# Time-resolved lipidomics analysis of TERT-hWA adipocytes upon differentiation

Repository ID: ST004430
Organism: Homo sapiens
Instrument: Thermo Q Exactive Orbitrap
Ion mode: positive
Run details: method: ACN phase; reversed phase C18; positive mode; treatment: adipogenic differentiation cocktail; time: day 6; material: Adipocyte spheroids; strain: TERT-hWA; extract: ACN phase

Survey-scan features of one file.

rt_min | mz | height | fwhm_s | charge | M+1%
31.28 | 316.1754 | 8.7e4 | 577 | - | -
31.28 | 274.1714 | 5.8e4 | 40 | - | -
31.28 | 456.8475 | 5.7e4 | 82 | - | -
31.28 | 369.2975 | 5.7e4 | 40 | - | -
31.28 | 322.2228 | 4.7e4 | 21 | - | -
31.33 | 385.1841 | 1.2e5 | 721 | - | -
31.33 | 602.8507 | 1.1e5 | 410 | - | -
31.33 | 317.1361 | 8.7e4 | 819 | - | -
31.33 | 255.1211 | 8.7e4 | 747 | - | -
31.33 | 276.1446 | 6.3e4 | 55 | - | -
31.33 | 588.5531 | 6.2e4 | 106 | - | -
31.33 | 371.1012 | 6.0e4 | 24 | - | -
31.33 | 389.1125 | 5.9e4 | 21 | - | -
31.33 | 421.8890 | 5.7e4 | 26 | - | -
31.33 | 284.3315 | 5.5e4 | 71 | - | -
31.37 | 391.1076 | 1.3e5 | 1016 | - | -
31.37 | 409.3726 | 9.0e4 | 779 | - | -
31.37 | 344.2066 | 4.7e4 | 21 | - | -
31.41 | 293.1730 | 1.3e5 | 851 | - | -
31.41 | 343.1733 | 9.7e4 | 625 | - | -
31.41 | 353.1575 | 8.0e4 | 806 | - | -
31.41 | 322.2957 | 6.1e4 | 13 | - | -
31.41 | 748.8550 | 5.8e4 | 45 | - | -
31.41 | 468.8730 | 5.2e4 | 26 | - | -
31.46 | 615.4881 | 8.4e4 | 806 | - | -
31.46 | 303.9852 | 7.4e4 | 402 | - | -
31.46 | 468.8155 | 6.9e4 | 691 | - | -
31.46 | 832.2418 | 6.3e4 | 74 | - | -
31.46 | 273.1391 | 5.5e4 | 26 | - | -
31.46 | 439.2318 | 5.0e4 | 21 | - | -
31.50 | 614.8194 | 1.5e5 | 227 | - | -
31.50 | 567.3219 | 1.5e5 | 960 | - | -
31.50 | 300.1810 | 5.8e4 | 100 | - | -
31.55 | 330.2640 | 5.7e4 | 32 | - | -
31.55 | 291.1568 | 5.6e4 | 63 | - | -
31.59 | 300.2537 | 6.2e4 | 16 | - | -
31.63 | 480.8414 | 1.4e5 | 310 | - | -
31.63 | 628.1939 | 6.9e4 | 103 | - | -
31.63 | 538.1644 | 6.8e4 | 58 | - | -
31.63 | 346.0320 | 6.5e4 | 122 | - | -
31.63 | 601.4721 | 6.4e4 | 95 | - | -
31.63 | 362.2275 | 5.7e4 | 21 | - | -
31.63 | 371.8851 | 5.4e4 | 26 | - | -
31.63 | 328.2484 | 5.3e4 | 32 | - | -
31.68 | 335.2214 | 1.4e5 | 752 | - | -
31.68 | 463.1315 | 7.3e4 | 114 | - | -
31.68 | 439.8725 | 6.2e4 | 55 | - | -
31.68 | 555.1774 | 5.8e4 | 55 | - | -
31.72 | 338.2691 | 1.4e5 | 551 | - | -
31.72 | 323.1469 | 1.3e5 | 904 | - | -
31.72 | 276.2174 | 7.6e4 | 468 | - | -
31.72 | 560.5216 | 6.6e4 | 66 | - | -
31.72 | 359.8591 | 5.7e4 | 53 | - | -
31.72 | 334.3318 | 5.3e4 | 26 | - | -
31.77 | 641.8384 | 9.1e4 | 249 | - | -
31.77 | 818.7818 | 7.2e4 | 87 | - | -
31.77 | 477.9059 | 6.5e4 | 92 | - | -
31.77 | 290.9526 | 6.3e4 | 32 | - | -
31.77 | 284.2222 | 5.4e4 | 29 | - | -
31.81 | 344.2280 | 1.3e5 | 901 | - | -
31.81 | 628.5002 | 1.1e5 | 901 | - | -
31.81 | 684.8041 | 7.7e4 | 206 | - | -
31.81 | 257.1748 | 6.5e4 | 58 | - | -
31.81 | 307.3042 | 6.1e4 | 21 | - | -
31.85 | 283.1523 | 1.5e5 | 683 | - | -
31.85 | 394.3014 | 1.1e5 | 233 | - | -
31.85 | 332.0059 | 1.0e5 | 556 | - | -
31.85 | 253.1050 | 8.0e4 | 675 | - | -
31.85 | 409.9182 | 7.6e4 | 204 | - | -
31.85 | 507.8603 | 5.2e4 | 26 | - | -
31.85 | 388.8595 | 5.0e4 | 26 | - | -
31.90 | 378.2128 | 1.4e5 | 670 | - | -
31.90 | 302.1965 | 1.3e5 | 1128 | - | -
31.90 | 380.2284 | 6.6e4 | 206 | - | -
31.90 | 738.8260 | 6.1e4 | 77 | - | -
31.90 | 477.3334 | 5.7e4 | 79 | - | -
31.90 | 365.1936 | 5.5e4 | 18 | - | -
31.94 | 682.8071 | 1.3e5 | 161 | - | -
31.94 | 256.1758 | 1.0e5 | 683 | - | -
31.94 | 288.2172 | 6.5e4 | 42 | - | -
31.94 | 416.3741 | 5.9e4 | 79 | - | -
31.94 | 371.1013 | 5.5e4 | 48 | - | -
31.99 | 327.1785 | 1.2e5 | 689 | - | -
31.99 | 325.1994 | 1.0e5 | 734 | - | -
31.99 | 272.2224 | 7.0e4 | 45 | - | -
31.99 | 279.1940 | 6.6e4 | 90 | - | -
31.99 | 381.3413 | 6.3e4 | 58 | - | -
31.99 | 344.0350 | 6.2e4 | 71 | - | -
31.99 | 253.1209 | 4.8e4 | 26 | - | -
32.03 | 300.2021 | 1.5e5 | 1008 | - | -
32.03 | 513.4198 | 9.8e4 | 952 | - | -
32.03 | 301.1636 | 6.6e4 | 355 | - | -
32.03 | 429.3194 | 6.5e4 | 21 | - | -
32.03 | 777.8123 | 6.2e4 | 74 | - | -
32.03 | 286.1652 | 5.8e4 | 32 | - | -
32.03 | 787.8425 | 5.5e4 | 34 | - | -
32.07 | 384.2081 | 1.5e5 | 1037 | - | -
32.07 | 644.4953 | 1.1e5 | 861 | - | -
32.07 | 385.2354 | 1.1e5 | 845 | - | -
32.07 | 283.2261 | 8.3e4 | 1008 | - | -
32.07 | 337.1625 | 7.6e4 | 912 | - | -
32.07 | 563.3706 | 5.9e4 | 42 | - | -
32.07 | 290.2774 | 5.3e4 | 19 | - | -
32.12 | 386.1518 | 1.5e5 | 1302 | - | -
32.12 | 308.9405 | 1.2e5 | 378 | - | -
32.12 | 352.9834 | 1.0e5 | 378 | - | -
32.12 | 497.4250 | 9.3e4 | 853 | - | -
32.12 | 752.7915 | 6.5e4 | 58 | - | -
32.12 | 297.2791 | 6.4e4 | 66 | - | -
32.12 | 307.1520 | 5.7e4 | 55 | - | -
32.12 | 281.2106 | 5.6e4 | 16 | - | -
32.12 | 289.1776 | 5.6e4 | 37 | - | -
32.12 | 273.1390 | 5.3e4 | 29 | - | -
32.16 | 352.2482 | 1.4e5 | 623 | - | -
32.16 | 352.3062 | 1.3e5 | 1088 | - | -
32.16 | 293.1363 | 8.3e4 | 888 | - | -
32.16 | 268.1757 | 8.3e4 | 798 | - | -
32.16 | 357.9194 | 7.3e4 | 349 | - | -
32.16 | 339.1783 | 6.0e4 | 79 | - | -
32.16 | 256.1546 | 5.1e4 | 21 | - | -
32.21 | 548.8291 | 1.4e5 | 227 | - | -
32.21 | 301.9007 | 1.2e5 | 760 | - | -
32.21 | 616.8164 | 9.1e4 | 251 | - | -
32.21 | 341.0939 | 6.9e4 | 450 | - | -
32.21 | 301.9884 | 6.5e4 | 161 | - | -
32.21 | 252.0506 | 6.2e4 | 45 | - | -
32.21 | 267.2320 | 5.8e4 | 53 | - | -
32.21 | 820.7792 | 5.4e4 | 24 | - | -
32.21 | 319.2846 | 5.2e4 | 26 | - | -
32.25 | 366.2642 | 1.3e5 | 500 | - | -
32.25 | 271.1532 | 1.1e5 | 792 | - | -
32.25 | 297.1689 | 9.5e4 | 750 | - | -
32.25 | 278.1317 | 8.7e4 | 553 | - | -
32.25 | 310.2230 | 7.8e4 | 874 | - | -
32.25 | 818.7814 | 7.5e4 | 29 | - | -
32.25 | 310.2005 | 7.0e4 | 180 | - | -
32.25 | 688.2012 | 5.6e4 | 19 | - | -
32.25 | 272.2588 | 5.5e4 | 122 | - | -
32.25 | 353.2301 | 5.5e4 | 45 | - | -
32.25 | 305.1722 | 5.0e4 | 55 | - | -
32.29 | 339.1418 | 1.6e5 | 588 | - | -
32.29 | 420.9687 | 1.1e5 | 219 | - | -
32.29 | 265.1050 | 8.0e4 | 415 | - | -
32.29 | 555.4665 | 8.0e4 | 177 | - | -
32.29 | 478.9273 | 5.9e4 | 29 | - | -
32.29 | 563.8222 | 5.9e4 | 26 | - | -
32.29 | 536.8036 | 5.8e4 | 26 | - | -
32.29 | 330.2641 | 5.6e4 | 45 | - | -
32.34 | 466.8756 | 1.5e5 | 439 | - | -
32.34 | 295.1519 | 1.3e5 | 864 | - | -
32.34 | 573.8509 | 1.2e5 | 270 | - | -
32.34 | 385.1543 | 9.4e4 | 771 | - | -
32.34 | 672.5262 | 6.5e4 | 119 | - | -
32.34 | 470.8124 | 6.2e4 | 24 | - | -
32.34 | 297.2057 | 5.2e4 | 13 | - | -
32.38 | 311.2561 | 1.3e5 | 1197 | - | -
32.38 | 257.0998 | 8.5e4 | 784 | - | -
32.38 | 332.8972 | 5.5e4 | 24 | - | -
32.38 | 427.2460 | 4.8e4 | 26 | - | -
32.43 | 709.8257 | 7.8e4 | 188 | - | -
32.43 | 300.2169 | 6.0e4 | 37 | - | -
32.47 | 505.8637 | 1.4e5 | 315 | - | -
32.47 | 271.2271 | 7.1e4 | 108 | - | -
32.51 | 750.5594 | 8.9e4 | 519 | - | -
32.51 | 267.2686 | 7.3e4 | 32 | - | -
32.51 | 305.2454 | 7.1e4 | 50 | - | -
32.56 | 388.2547 | 8.1e4 | 949 | - | -
32.56 | 432.2813 | 5.6e4 | 21 | - | -
32.60 | 719.8549 | 1.5e5 | 16 | - | -
32.60 | 457.2777 | 1.5e5 | 34 | - | -
32.60 | 694.8328 | 1.5e5 | 13 | - | -
32.60 | 261.1102 | 1.5e5 | 1120 | - | -
32.60 | 1032.7722 | 1.4e5 | 11 | - | -
32.60 | 762.8201 | 1.4e5 | 13 | - | -
32.60 | 443.3348 | 1.3e5 | 26 | - | -
32.60 | 488.9563 | 1.3e5 | 148 | - | -
32.60 | 261.1312 | 1.3e5 | 21 | - | -
32.60 | 355.2809 | 1.3e5 | 16 | - | -
32.60 | 748.8547 | 1.3e5 | 16 | - | -
32.60 | 855.8280 | 1.2e5 | 16 | - | -
32.60 | 277.9105 | 1.2e5 | 29 | - | -
32.60 | 345.8979 | 1.2e5 | 13 | - | -
32.60 | 259.1526 | 1.2e5 | 198 | - | -
32.60 | 1100.7595 | 1.2e5 | 11 | - | -
32.60 | 787.8421 | 1.2e5 | 13 | - | -
32.60 | 816.8422 | 1.1e5 | 21 | - | -
32.60 | 481.8732 | 1.1e5 | 8 | - | -
32.60 | 315.1787 | 1.1e5 | 256 | - | -
32.60 | 830.8086 | 9.8e4 | 13 | - | -
32.60 | 725.8593 | 9.4e4 | 13 | - | -
32.60 | 399.3086 | 9.2e4 | 792 | - | -
32.60 | 334.2226 | 9.1e4 | 21 | - | -
32.60 | 556.9441 | 9.1e4 | 145 | - | -
32.60 | 884.8306 | 9.0e4 | 11 | - | -
32.60 | 745.3503 | 8.8e4 | 13 | - | -
32.60 | 898.7969 | 8.2e4 | 11 | - | -
32.60 | 283.9732 | 7.9e4 | 11 | - | -
32.60 | 966.7840 | 7.9e4 | 11 | - | -
32.60 | 385.2927 | 6.9e4 | 24 | - | -
32.60 | 269.0746 | 6.9e4 | 117 | - | -
